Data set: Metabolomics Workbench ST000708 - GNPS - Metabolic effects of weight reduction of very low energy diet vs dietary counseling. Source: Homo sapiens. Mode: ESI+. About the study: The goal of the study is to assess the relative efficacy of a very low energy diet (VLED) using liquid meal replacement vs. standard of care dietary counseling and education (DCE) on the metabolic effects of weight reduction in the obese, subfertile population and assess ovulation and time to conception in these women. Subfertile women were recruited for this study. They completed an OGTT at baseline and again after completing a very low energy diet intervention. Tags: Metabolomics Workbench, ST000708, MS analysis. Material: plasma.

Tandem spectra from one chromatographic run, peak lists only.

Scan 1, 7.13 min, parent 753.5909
361.2713:9 362.2755:19 363.2867:12 364.2613:40 365.2652:22 389.3049:58 390.3059:100 391.2808:7 392.2922:9 393.2971:7 513.3204:7 611.5518:7 612.5398:49 735.5525:4

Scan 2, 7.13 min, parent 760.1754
124.9990:5 184.0726:100 185.0751:7 604.5380:5 605.5468:6 742.6359:7

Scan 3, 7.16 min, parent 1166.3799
574.5206:16 575.5166:33 613.4890:33 614.1614:14 614.4836:20 615.1902:38 762.5823:13 785.5934:4 792.5952:4 1166.3903:100

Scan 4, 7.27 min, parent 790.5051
184.0725:86 185.0768:22 186.0768:9 343.1940:7 605.5435:16 747.4590:9 790.5067:100

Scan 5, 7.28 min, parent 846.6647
184.0725:12 705.5756:5 788.6130:100

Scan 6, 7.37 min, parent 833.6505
184.0725:3 605.5480:34 650.5818:8 746.5703:28 774.5733:12 833.6587:100

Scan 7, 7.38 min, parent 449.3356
59.0629:100 123.1155:6 350.3225:18 419.3109:19 449.3353:69

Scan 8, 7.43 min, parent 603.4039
88.1112:100 89.1194:7 264.2545:8 264.2642:25 603.3967:25

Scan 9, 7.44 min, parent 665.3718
264.2682:25 282.2786:5 530.5273:7 548.5381:100 566.5482:26 567.2619:12 623.3219:5 665.3757:8

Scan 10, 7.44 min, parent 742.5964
184.0730:49 308.3334:6 337.2747:100 339.2904:7 353.2984:5 365.3004:7 406.3067:58 460.2823:5 469.3420:5 551.5136:6 579.5447:6 601.5139:10 601.5425:23 601.5644:16 627.5357:12 699.4924:6 707.5506:6 724.5739:5 724.6334:4 725.6115:5 740.2831:8

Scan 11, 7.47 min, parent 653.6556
88.1138:39 264.2676:6 548.5338:15 566.5416:5 566.5640:2 653.6525:100

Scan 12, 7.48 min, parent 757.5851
184.0720:1 294.3121:1 295.3239:1 363.2892:8 364.2902:11 364.3255:1 365.2954:10 366.2952:8 392.2754:2 392.2921:2 392.3235:2 393.2892:7 394.3008:8 394.3254:3 487.3004:1 489.3246:1 614.5665:1 615.5571:2 616.5517:7 616.5748:14 697.4593:4 697.4854:1 699.4875:4 739.5658:1 757.5873:100

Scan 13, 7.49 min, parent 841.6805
184.0704:7 363.2859:23 363.3148:5 392.2868:17 486.2951:6 613.5552:11 656.5594:15 737.4285:4 754.5719:100 781.4793:5 781.5229:6

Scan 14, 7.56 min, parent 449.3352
59.0632:61 350.3451:3 419.3086:6 419.3278:6 449.3367:100

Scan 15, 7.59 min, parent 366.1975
88.1137:48 201.0478:14 223.1190:8 261.1132:11 279.0898:100 279.1119:13 282.1994:6 314.9267:9 349.2812:10 366.2027:37

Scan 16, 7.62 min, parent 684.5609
293.2171:11 293.2359:15 311.2346:9 339.2904:100 385.2722:17 385.2901:4 537.5005:5 649.5211:28 667.4827:20 667.5378:24

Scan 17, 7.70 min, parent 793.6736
184.0733:1 185.0778:1 388.2903:1 389.3119:1 520.3707:1 548.3985:2 550.4712:1 586.6058:1 608.5678:1 608.5877:1 610.5985:6 610.6236:3 610.6525:1 652.5547:2 652.5968:1 670.5849:1 734.5685:4 734.5811:1 734.6075:13 734.6595:1 776.5962:2 793.6637:100

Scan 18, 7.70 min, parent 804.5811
164.0074:1 385.2744:4 413.2633:14 414.2694:14 420.3228:2 642.5193:2 663.5626:3 663.5862:1 744.4136:1 748.5307:5 761.5482:7 761.5833:1 768.5089:2 804.5851:100

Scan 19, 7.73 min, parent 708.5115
88.1132:3 439.2055:4 495.2642:13 551.3262:16 551.3539:5 607.3850:25 642.5143:4 663.4528:59 667.2336:6 708.5061:100

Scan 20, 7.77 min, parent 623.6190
59.0625:7 59.0668:1 88.1099:4 325.2821:2 588.5060:3 588.5298:23 623.6164:100

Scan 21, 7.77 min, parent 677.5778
59.0625:18 59.0827:1 579.5281:24 617.1591:8 617.1807:13 617.2111:1 677.5806:100

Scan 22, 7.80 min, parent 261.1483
54.9965:10 98.9734:100 99.9784:78 139.9991:80 141.0029:46 141.0360:16 159.0010:22 159.0307:20 159.9951:18 160.0415:36 200.9355:10 201.0284:30 201.0637:50 201.0956:35 244.1407:22

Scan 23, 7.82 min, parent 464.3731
73.0446:4 74.0983:76 147.0640:10 223.0756:12 342.0158:18 343.0100:27 363.2090:15 429.0723:13 431.0862:58 447.1024:36 447.1312:45 447.3469:10 464.3709:100

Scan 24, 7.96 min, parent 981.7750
413.2659:100 591.4870:34 591.5143:17 921.6096:15 921.6437:9 925.5344:5

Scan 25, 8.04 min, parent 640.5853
339.2885:27 340.2900:59 341.2965:39 605.5381:100 623.5508:13 640.5770:85

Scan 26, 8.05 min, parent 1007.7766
413.2633:59 617.5067:100 1007.7885:60

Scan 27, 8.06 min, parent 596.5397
123.1184:5 236.2347:7 240.2706:22 241.2741:21 311.2350:6 311.2587:49 313.2713:22 313.2929:20 314.2734:11 337.2664:46 338.2753:58 338.2909:28 339.2726:18 339.2853:68 340.2917:16 491.4010:7 519.4812:14 547.4678:58 561.4984:18 561.5208:50 561.5511:8 578.5236:100 578.5792:27 579.3419:8 579.5224:36 579.5560:8 579.6019:5 596.5412:38

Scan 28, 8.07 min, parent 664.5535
161.0947:7 203.1059:4 203.1856:7 204.1786:6 270.2279:9 287.2325:11 288.2413:11 289.2455:7 341.3022:43 342.3079:100 343.3112:57 361.2759:14 362.2752:21 363.2799:12 365.2671:10 367.2806:9 473.4083:7 495.2677:11 496.2619:8 529.4647:20 552.3282:6 608.3939:5 629.5362:58 647.4868:8 647.5452:58

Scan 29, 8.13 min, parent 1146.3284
281.0489:8 355.0707:12 371.0849:5 371.0997:7 429.0743:5 429.0991:3 445.1090:1 445.1185:4 503.1003:2 519.1268:2 835.1757:14 835.6537:5 835.6833:12 835.7163:6 836.1440:4 836.1682:8 836.2026:3 837.6521:3 837.6815:6 838.6810:1 838.6982:3 1086.6146:6 1111.2885:14 1111.3260:2 1146.3188:100

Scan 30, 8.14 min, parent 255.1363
57.0756:25 101.1115:13 135.1190:5 171.0711:12 195.0796:18 213.0911:6 213.1272:13 255.1339:100

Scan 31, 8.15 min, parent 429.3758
121.1051:4 163.1127:6 165.0896:24 177.0783:2 177.0933:2 191.1077:4 203.0969:3 203.1412:1 205.1195:6 219.1497:1 233.1450:7 383.3202:3 429.3747:100

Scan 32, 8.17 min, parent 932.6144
219.1726:29 255.1396:19 264.2937:3 311.1825:2 311.1969:7 311.2176:1 634.3816:5 764.4169:6 815.6578:6 815.7014:27 820.4792:13 837.6887:15 838.6674:8 876.5602:11 876.5754:4 932.6103:100

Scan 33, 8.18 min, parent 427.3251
81.0712:1 86.0960:1 101.0563:2 162.9393:5 162.9514:5 185.1166:11 185.1376:3 222.0166:14 222.0376:5 263.1606:2 264.2573:1 264.2722:5 315.2472:4 418.3204:15 418.3404:3 427.3288:100

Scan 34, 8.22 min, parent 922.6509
577.5211:4 654.6176:3 778.5942:11 778.6180:10 837.6828:82 922.6540:100

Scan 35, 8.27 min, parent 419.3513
57.0734:13 71.0882:16 107.0493:53 127.1506:12 149.0232:100 149.0510:10 149.0588:8 149.0704:8 167.0691:8 275.1562:7 293.1671:22 298.9506:11 336.1990:8

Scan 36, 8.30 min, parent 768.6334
184.0753:21 341.3039:7 453.3409:10 469.3880:5 477.3839:14 493.3750:4 495.3680:32 495.3907:7 497.3802:5 523.3878:4 549.4800:8 549.4935:13 551.4957:5 578.5278:4 579.5231:26 627.5351:100 653.5468:9 669.5403:7 708.5032:16 719.5795:12 733.6373:10 751.6299:5 768.6384:62

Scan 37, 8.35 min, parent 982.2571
223.0616:3 266.9946:2 281.0535:3 297.0930:1 341.0173:9 355.0670:18 371.0988:17 371.1202:2 429.0929:9 445.1251:10 503.0934:2 503.1105:1 619.3185:1 887.7026:1 922.3606:4 982.2605:100

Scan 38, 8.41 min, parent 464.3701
74.0979:66 84.0850:3 88.1120:6 147.0759:4 207.0302:3 302.2070:5 321.1473:5 326.9875:6 341.0117:11 342.0126:4 343.0139:38 361.0174:6 381.1735:6 425.3324:3 429.3150:3 429.3413:6 431.0683:3 431.0862:18 434.3406:29 447.1057:37 464.3738:100

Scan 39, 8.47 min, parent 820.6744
429.2376:4 497.3684:7 503.3960:4 503.4153:9 521.3816:34 523.3921:20 525.4091:7 547.3896:13 549.4108:2 549.4918:2 575.5211:2 601.5015:11 601.5240:8 601.5652:3 603.5461:8 635.5901:3 644.5851:3 698.8970:2 743.5872:3 743.6227:6 760.4897:3 760.5303:6 771.6251:4 771.6644:2 785.6616:30 803.6212:4 803.6852:7 820.6721:100

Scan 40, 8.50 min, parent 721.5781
264.2671:20 321.2158:25 323.2271:9 377.2407:7 580.5300:4 604.6054:100 606.5385:8 622.6113:17 661.5040:45

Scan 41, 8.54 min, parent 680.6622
263.2330:7 381.2955:18 383.3133:66 407.3139:88 409.3318:24 495.2707:13 551.3134:14 551.3409:5 575.5009:100 607.3870:21 663.4510:52 663.5723:6 680.6561:15

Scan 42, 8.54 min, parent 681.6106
59.0620:7 381.2794:6 381.3000:7 382.3058:8 383.3166:39 384.3198:41 407.3126:42 408.3054:22 408.3241:33 409.3293:16 410.3376:11 496.2984:4 552.3350:13 575.5012:18 576.5021:100 608.3882:34 664.4620:70 679.4289:5

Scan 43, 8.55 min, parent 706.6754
59.0622:7 100.1098:1 319.1884:1 409.3248:9 413.2817:10 435.3570:4 489.3988:7 519.4241:7 519.4483:10 573.4911:6 630.6136:3 689.5819:5 706.6756:100

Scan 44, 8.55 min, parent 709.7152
88.1131:57 594.5491:25 604.5749:31 604.6061:28 604.6269:31 619.5031:100 627.5073:10 627.5374:41 627.5621:32 650.1431:32 650.1791:13 692.4722:20

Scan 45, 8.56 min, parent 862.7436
88.1144:12 197.0765:3 197.0923:3 389.3010:8 389.3359:1 474.3661:6 589.4460:3 715.4816:1 721.6439:6 743.5878:1 743.6129:2 743.6417:2 780.5422:1 802.4805:8 827.6935:15 862.7355:100

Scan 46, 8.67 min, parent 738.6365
88.1126:13 297.1479:5 432.2753:4 580.5400:6 619.5060:100 703.5792:17 738.6367:84

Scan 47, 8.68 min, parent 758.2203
147.0642:2 184.0722:1 207.0309:1 221.0835:3 281.0501:15 295.1010:1 326.9658:1 341.0160:7 355.0712:5 415.0372:4 429.0869:8 503.1064:11 741.2034:1 758.2173:100

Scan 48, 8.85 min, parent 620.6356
241.0842:2 243.1026:2 266.2828:23 283.1317:2 284.2933:4 297.1473:9 298.1522:10 299.1627:2 353.2128:2 354.2091:1 354.3712:9 508.3853:2 563.4395:3 564.4495:19 602.6196:30 603.4105:3 618.5411:1 620.6329:100

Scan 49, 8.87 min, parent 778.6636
221.0478:19 461.2937:6 473.3281:32 725.6140:12 743.6210:98 760.6529:5 761.6310:10 778.6588:100

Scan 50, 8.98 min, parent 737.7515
88.1123:31 178.9991:2 264.2668:3 432.2810:2 579.5342:2 632.6287:18 650.6440:7 684.5594:1 702.5726:10 737.7447:100

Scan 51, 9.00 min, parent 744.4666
272.9222:19 455.1861:5 591.1730:8 599.4981:100 600.5026:7 603.5369:9 609.1848:10 627.1966:4 744.4616:84
